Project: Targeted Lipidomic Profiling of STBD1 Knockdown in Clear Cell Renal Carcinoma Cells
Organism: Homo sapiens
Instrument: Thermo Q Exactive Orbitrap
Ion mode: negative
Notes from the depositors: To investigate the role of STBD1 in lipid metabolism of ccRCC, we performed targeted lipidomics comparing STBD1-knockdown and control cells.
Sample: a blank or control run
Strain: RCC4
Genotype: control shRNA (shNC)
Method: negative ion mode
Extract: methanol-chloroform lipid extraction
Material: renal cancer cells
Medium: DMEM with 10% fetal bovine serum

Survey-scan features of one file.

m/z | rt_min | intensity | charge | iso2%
464.8793 | 14.91 | 1.1e4 | - | -
281.8539 | 14.91 | 1.0e4 | - | -
699.4979 | 14.94 | 1.5e4 | - | -
752.7444 | 14.94 | 1.0e4 | - | -
734.4978 | 14.97 | 1.9e4 | - | -
647.8598 | 14.97 | 1.2e4 | - | -
721.8059 | 14.97 | 1.1e4 | - | -
275.1139 | 14.97 | 1.1e4 | - | -
850.7844 | 14.99 | 2.8e4 | - | -
982.7853 | 15.05 | 2.9e4 | - | -
317.1608 | 15.05 | 1.2e4 | - | -
1371.9357 | 15.05 | 1.2e4 | - | -
587.8281 | 15.05 | 1.1e4 | - | -
307.8519 | 15.07 | 1.3e4 | - | -
219.8784 | 15.07 | 1.2e4 | - | -
802.4855 | 15.07 | 1.1e4 | - | -
531.8838 | 15.10 | 1.2e4 | - | -
313.2023 | 15.10 | 1.1e4 | - | -
784.6950 | 15.13 | 2.0e4 | - | -
1419.9340 | 15.13 | 1.2e4 | - | -
655.8155 | 15.13 | 1.1e4 | - | -
714.6546 | 15.16 | 8.9e4 | 1 | -
724.6833 | 15.16 | 8.9e4 | - | -
340.9405 | 15.16 | 1.4e4 | - | -
768.7084 | 15.18 | 3.5e4 | - | -
1397.9492 | 15.18 | 2.1e4 | 1 | -
1445.9470 | 15.18 | 2.0e4 | 1 | -
763.5768 | 15.18 | 1.5e4 | - | -
754.7426 | 15.18 | 1.2e4 | - | -
1423.9647 | 15.21 | 3.6e4 | 1 | -
493.2425 | 15.21 | 1.2e4 | - | -
633.8222 | 15.21 | 1.2e4 | - | -
433.8753 | 15.21 | 1.1e4 | - | -
720.7909 | 15.21 | 1.0e4 | - | -
428.8456 | 15.24 | 1.0e4 | - | -
383.1899 | 15.24 | 1.0e4 | - | -
281.2124 | 15.26 | 1.3e4 | - | -
315.8779 | 15.26 | 1.0e4 | - | -
1450.9838 | 15.29 | 3.3e4 | - | -
698.7992 | 15.29 | 1.3e4 | - | -
381.8683 | 15.29 | 1.3e4 | - | -
281.2488 | 15.29 | 1.1e4 | - | -
1565.9636 | 15.29 | 1.0e4 | - | -
506.8620 | 15.32 | 1.5e4 | - | -
511.8533 | 15.32 | 1.4e4 | - | -
584.8141 | 15.32 | 1.4e4 | - | -
317.9659 | 15.32 | 1.1e4 | - | -
271.1555 | 15.35 | 1.1e4 | - | -
360.8582 | 15.35 | 1.0e4 | - | -
652.8020 | 15.38 | 1.5e4 | - | -
1411.9638 | 15.38 | 1.3e4 | - | -
597.8574 | 15.38 | 1.1e4 | - | -
564.8206 | 15.40 | 1.4e4 | - | -
322.9046 | 15.40 | 1.3e4 | - | -
854.8308 | 15.40 | 1.1e4 | - | -
643.8511 | 15.43 | 1.7e4 | - | -
1373.9506 | 15.46 | 2.7e4 | 1 | -
653.8180 | 15.46 | 1.4e4 | - | -
1399.9645 | 15.48 | 9.8e4 | 1 | 39
1421.9468 | 15.48 | 5.4e4 | 1 | -
946.7471 | 15.48 | 1.7e4 | - | -
229.1081 | 15.48 | 1.7e4 | - | -
1489.9337 | 15.48 | 1.3e4 | - | -
443.3014 | 15.48 | 1.2e4 | - | -
1447.9619 | 15.51 | 5.0e4 | 1 | -
1515.9488 | 15.51 | 2.1e4 | 1 | -
731.8344 | 15.51 | 1.4e4 | - | -
972.7625 | 15.51 | 1.1e4 | - | -
207.0661 | 15.51 | 1.0e4 | - | -
548.7828 | 15.54 | 1.4e4 | - | -
480.7953 | 15.54 | 1.3e4 | - | -
240.8707 | 15.54 | 1.1e4 | - | -
1541.9660 | 15.56 | 1.7e4 | - | -
1473.9797 | 15.59 | 5.4e4 | 1 | -
565.8350 | 15.59 | 1.3e4 | - | -
1532.9416 | 15.59 | 1.3e4 | - | -
313.2023 | 15.59 | 1.2e4 | - | -
766.7858 | 15.59 | 1.2e4 | - | -
227.8941 | 15.61 | 1.1e4 | - | -
327.8594 | 15.61 | 1.0e4 | - | -
1499.9932 | 15.64 | 1.5e4 | - | -
1413.9805 | 15.67 | 3.6e4 | 1 | -
522.1960 | 15.67 | 1.0e4 | - | -
1462.9845 | 15.70 | 1.3e4 | - | -
1436.9653 | 15.70 | 1.2e4 | - | -
1439.9955 | 15.72 | 3.5e4 | 1 | -
830.7616 | 15.72 | 1.0e4 | - | -
297.8229 | 15.72 | 1.0e4 | - | -
743.4848 | 15.75 | 1.5e4 | - | -
692.8527 | 15.75 | 1.2e4 | - | -
224.8799 | 15.75 | 1.1e4 | - | -
386.8624 | 15.75 | 1.1e4 | - | -
1375.9640 | 15.78 | 3.0e4 | 1 | -
299.1866 | 15.78 | 1.0e4 | - | -
1401.9799 | 15.80 | 9.4e4 | 1 | 51
1423.9618 | 15.80 | 4.1e4 | 1 | -
1517.9669 | 15.80 | 3.3e4 | 1 | 39
1611.9694 | 15.80 | 2.2e4 | 1 | -
253.1808 | 15.80 | 1.5e4 | - | -
579.8719 | 15.80 | 1.1e4 | - | -
211.0611 | 15.80 | 1.1e4 | - | -
1475.9934 | 15.83 | 1.1e5 | 1 | 46
1449.9783 | 15.83 | 9.9e4 | 1 | -
805.6236 | 15.83 | 6.4e4 | 1 | 37
647.4664 | 15.83 | 4.8e4 | - | -
1533.9478 | 15.83 | 2.2e4 | 1 | -
1586.9554 | 15.83 | 1.8e4 | - | -
1508.9390 | 15.83 | 1.6e4 | - | -
308.9086 | 15.83 | 1.1e4 | - | -
1543.9817 | 15.86 | 3.3e4 | 1 | -
795.5956 | 15.86 | 2.6e4 | 1 | -
200.9396 | 15.86 | 1.4e4 | - | -
554.1171 | 15.86 | 1.4e4 | - | -
266.1515 | 15.86 | 1.3e4 | - | -
390.8809 | 15.86 | 1.1e4 | - | -
281.8537 | 15.86 | 1.1e4 | - | -
219.8784 | 15.88 | 1.6e4 | - | -
503.1409 | 15.88 | 1.3e4 | - | -
1092.9024 | 15.91 | 4.5e4 | 1 | -
1480.0228 | 15.91 | 4.3e4 | 1 | 40
1502.0056 | 15.91 | 1.5e4 | - | -
405.2683 | 15.91 | 1.1e4 | - | -
1084.8753 | 15.93 | 2.1e4 | - | -
1083.8767 | 15.93 | 1.9e4 | - | -
1463.9924 | 15.93 | 1.9e4 | 1 | -
325.8624 | 15.93 | 1.8e4 | - | -
1082.8731 | 15.93 | 1.7e4 | - | -
451.8527 | 15.93 | 1.3e4 | - | -
1442.0126 | 15.96 | 4.6e4 | 1 | 42
279.8568 | 15.96 | 1.9e4 | - | -
1415.9962 | 15.96 | 1.8e4 | - | -
587.8277 | 15.96 | 1.5e4 | - | -
271.1553 | 15.96 | 1.4e4 | - | -
636.8283 | 15.99 | 5.0e4 | - | -
652.8020 | 15.99 | 1.3e4 | - | -
562.1493 | 16.01 | 1.8e4 | - | -
686.7538 | 16.01 | 1.6e4 | - | -
202.1162 | 16.01 | 1.1e4 | - | -
315.8336 | 16.04 | 2.9e4 | - | -
1509.9511 | 16.04 | 1.6e4 | - | -
730.8183 | 16.04 | 1.3e4 | - | -
267.1604 | 16.04 | 1.1e4 | - | -
313.1659 | 16.04 | 1.1e4 | - | -
1519.9783 | 16.07 | 2.0e4 | - | -
328.1688 | 16.07 | 1.6e4 | - | -
676.7262 | 16.07 | 1.0e4 | - | -
1425.9792 | 16.09 | 6.1e4 | 1 | -
265.8510 | 16.09 | 3.4e4 | - | -
1377.9803 | 16.09 | 2.8e4 | 1 | 84
212.9106 | 16.09 | 1.8e4 | - | -
1494.9691 | 16.09 | 1.8e4 | - | -
552.1206 | 16.09 | 1.8e4 | - | -
1399.9634 | 16.09 | 1.4e4 | - | -
297.1710 | 16.09 | 1.3e4 | - | -
1478.0079 | 16.12 | 7.2e4 | 1 | -
317.8305 | 16.12 | 2.3e4 | - | -
1545.9944 | 16.12 | 2.3e4 | 1 | -
216.9337 | 16.12 | 1.2e4 | - | -
382.2834 | 16.12 | 1.2e4 | - | -
1536.9680 | 16.15 | 1.4e4 | - | -
239.1650 | 16.15 | 1.3e4 | - | -
715.4535 | 16.17 | 1.4e4 | - | -
438.8741 | 16.17 | 1.2e4 | - | -
352.9107 | 16.23 | 1.3e4 | - | -
342.2369 | 16.23 | 1.0e4 | - | -
221.1544 | 16.25 | 6.4e4 | 1 | -
267.1967 | 16.25 | 2.4e4 | - | -
345.1920 | 16.25 | 1.8e4 | - | -
253.1445 | 16.25 | 1.8e4 | - | -
230.0487 | 16.25 | 1.7e4 | - | -
216.8792 | 16.25 | 1.3e4 | - | -
254.9168 | 16.25 | 1.2e4 | - | -
396.8913 | 16.25 | 1.1e4 | - | -
489.2778 | 16.25 | 1.0e4 | - | -
361.1634 | 16.28 | 9.0e4 | - | -
283.1917 | 16.28 | 4.8e4 | - | -
378.1534 | 16.28 | 3.5e4 | - | -
402.8851 | 16.28 | 2.4e4 | - | -
201.1492 | 16.28 | 2.3e4 | - | -
1095.9199 | 16.28 | 2.1e4 | - | -
453.9408 | 16.28 | 1.9e4 | - | -
317.9657 | 16.28 | 1.7e4 | - | -
325.9065 | 16.28 | 1.5e4 | - | -
332.9221 | 16.28 | 1.4e4 | - | -
443.3016 | 16.28 | 1.4e4 | - | -
208.0975 | 16.28 | 1.2e4 | - | -
271.9214 | 16.28 | 1.1e4 | - | -
294.9508 | 16.31 | 3.9e4 | - | -
676.5008 | 16.31 | 2.7e4 | - | -
370.8867 | 16.31 | 1.9e4 | - | -
275.8797 | 16.31 | 1.7e4 | - | -
340.2365 | 16.31 | 1.4e4 | - | -
285.2436 | 16.31 | 1.4e4 | - | -
1432.0273 | 16.33 | 9.5e4 | 1 | 35
297.2438 | 16.33 | 5.6e4 | - | -
1459.0460 | 16.33 | 4.0e4 | - | -
1407.0150 | 16.33 | 1.6e4 | - | -
830.7619 | 16.33 | 1.5e4 | - | -
360.8580 | 16.33 | 1.3e4 | - | -
340.9403 | 16.33 | 1.2e4 | - | -
